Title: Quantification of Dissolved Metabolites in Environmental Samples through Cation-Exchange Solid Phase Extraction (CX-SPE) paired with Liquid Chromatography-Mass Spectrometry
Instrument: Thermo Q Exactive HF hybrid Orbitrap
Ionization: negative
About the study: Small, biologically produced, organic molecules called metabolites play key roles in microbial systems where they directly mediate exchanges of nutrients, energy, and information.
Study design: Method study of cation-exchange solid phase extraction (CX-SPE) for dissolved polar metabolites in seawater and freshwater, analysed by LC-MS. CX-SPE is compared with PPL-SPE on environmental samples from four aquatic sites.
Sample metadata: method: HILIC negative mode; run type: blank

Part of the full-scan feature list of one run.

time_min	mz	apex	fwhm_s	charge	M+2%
4.61	135.055	1.1e5	8	-	-
4.61	158.046	1.1e5	6	-	-
4.61	148.062	9.2e4	8	-	-
4.61	94.040	9.0e4	4	-	-
4.61	230.105	8.5e4	5	-	-
4.61	201.089	7.5e4	5	-	-
4.61	79.029	6.9e4	17	-	-
4.61	138.030	6.9e4	5	-	-
4.61	176.094	6.6e4	5	-	-
4.61	137.046	6.0e4	9	-	-
4.61	139.050	5.9e4	6	-	-
4.61	218.105	5.9e4	5	-	-
4.61	179.057	5.8e4	12	-	-
4.61	215.105	5.5e4	4	-	-
4.61	164.057	5.5e4	5	-	-
4.61	154.061	5.3e4	9	-	-
4.61	205.073	5.0e4	9	-	-
4.61	255.100	4.9e4	11	-	-
4.61	112.051	4.4e4	19	-	-
4.61	199.062	4.3e4	9	-	-
4.61	242.105	4.2e4	11	-	-
4.61	158.035	4.0e4	9	-	-
4.62	144.056	2.8e5	6	-	-
4.62	162.067	2.7e5	5	-	-
4.62	108.056	2.6e5	6	-	-
4.62	198.078	2.5e5	5	-	-
4.62	90.009	2.4e5	6	-	-
4.62	189.078	2.3e5	6	-	-
4.62	134.071	2.1e5	6	-	-
4.62	116.024	2.1e5	5	-	-
4.62	162.078	2.1e5	8	-	-
4.62	161.083	1.8e5	6	-	-
4.62	190.073	1.8e5	6	-	-
4.62	67.029	1.8e5	5	-	-
4.62	89.013	1.5e5	6	-	-
4.62	174.078	1.5e5	7	-	-
4.62	119.060	1.5e5	6	-	-
4.62	202.073	1.5e5	8	-	-
4.62	216.089	1.4e5	5	-	-
4.62	160.051	1.4e5	6	-	-
